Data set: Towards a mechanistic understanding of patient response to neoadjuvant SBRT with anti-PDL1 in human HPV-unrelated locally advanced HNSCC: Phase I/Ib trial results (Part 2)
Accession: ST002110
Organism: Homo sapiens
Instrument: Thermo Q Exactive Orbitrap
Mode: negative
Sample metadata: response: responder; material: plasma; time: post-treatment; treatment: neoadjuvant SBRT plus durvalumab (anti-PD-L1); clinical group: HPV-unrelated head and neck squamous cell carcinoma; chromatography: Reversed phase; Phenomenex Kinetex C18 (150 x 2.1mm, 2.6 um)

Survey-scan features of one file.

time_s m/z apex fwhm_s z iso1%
109 193.910 1.2e4 2 - -
109 498.289 6.9e4 2 - -
109 201.801 4.7e4 4 - -
109 100.932 2.9e4 4 - -
109 719.349 2.6e4 4 - -
109 317.160 2.5e4 2 - -
109 397.144 2.4e4 3 - -
109 449.140 1.9e4 1 - -
109 317.197 1.6e4 2 - -
109 125.096 1.0e4 3 - -
110 395.148 8.0e4 3 - -
110 882.532 1.5e4 2 - -
110 244.908 1.1e5 2 - -
110 183.138 5.7e4 2 - -
110 422.167 4.6e4 3 - -
110 854.503 3.9e4 2 - -
110 237.113 2.4e4 3 - -
110 295.155 1.7e4 2 - -
111 199.133 8.3e4 4 - -
111 149.060 5.4e4 3 - -
111 153.867 5.2e4 7 - -
111 155.865 3.3e4 4 - -
111 249.153 2.4e4 2 - -
111 297.119 1.3e4 8 - -
111 405.268 1.2e4 13 - -
111 283.104 1.3e5 8 - -
111 115.075 1.2e5 5 - -
111 227.129 1.0e5 6 - -
111 425.158 1.0e5 2 - -
111 564.330 1.0e5 6 - -
111 188.071 8.9e4 2 - -
111 554.346 8.2e4 3 1 28
111 237.098 7.5e4 9 - -
111 272.187 6.3e4 2 - -
111 457.169 5.1e4 2 - -
111 102.955 5.0e4 7 - -
111 530.302 4.8e4 4 - -
111 135.044 4.6e4 4 - -
111 590.346 3.9e4 7 - -
111 144.922 3.3e4 7 - -
111 203.093 3.1e4 10 - -
111 151.039 3.1e4 8 - -
111 167.836 3.0e4 7 - -
111 195.102 2.9e4 3 - -
111 570.368 2.9e4 8 - -
111 295.086 2.7e4 9 - -
111 169.833 2.7e4 7 - -
111 297.065 2.7e4 5 - -
111 371.170 2.7e4 3 - -
111 885.550 2.6e4 5 - -
111 608.318 2.3e4 4 - -
111 110.043 2.1e4 18 - -
111 299.186 2.1e4 8 - -
111 403.251 2.0e4 8 - -
111 101.059 1.9e4 5 - -
111 155.107 1.7e4 3 - -
111 171.831 1.7e4 6 - -
111 359.066 1.6e4 4 - -
111 188.137 1.6e4 3 - -
111 378.241 1.6e4 8 - -
111 94.979 1.5e4 9 - -
111 205.107 1.5e4 4 - -
111 171.946 1.5e4 5 - -
111 209.118 1.4e4 5 - -
111 578.346 1.4e4 4 - -
111 532.298 1.3e4 3 - -
111 125.054 1.2e4 12 - -
111 343.070 1.1e4 7 - -
112 115.919 3.2e4 7 - -
112 251.113 1.3e4 6 - -
112 160.935 1.1e4 8 - -
112 289.166 1.2e5 2 - -
112 361.205 2.8e4 2 - -
112 251.129 2.2e4 5 - -
113 373.187 4.9e4 2 - -
113 182.988 4.5e4 4 - -
113 165.040 3.6e4 2 - -
113 209.081 1.8e4 3 - -
113 301.166 1.4e4 3 - -
113 127.112 1.3e4 3 - -
113 288.182 8.9e3 3 - -
113 517.229 1.3e5 2 1 28
113 197.118 7.6e4 2 - -
113 144.044 6.9e4 3 - -
113 583.256 4.5e4 2 - -
113 253.144 4.3e4 4 - -
113 126.066 8.9e3 11 - -
114 582.378 4.5e4 8 1 35
114 558.333 3.3e4 6 1 24
114 225.149 1.9e4 2 - -
114 886.553 9.7e3 3 - -
114 161.099 3.2e4 6 - -
114 467.286 1.5e4 11 - -
114 116.933 1.1e4 3 - -
114 284.104 7.2e3 3 - -
114 138.018 1.4e5 3 - -
114 566.346 1.4e5 3 1 34
114 273.134 1.2e5 2 - -
114 254.176 4.4e4 3 - -
114 325.166 3.6e4 2 - -
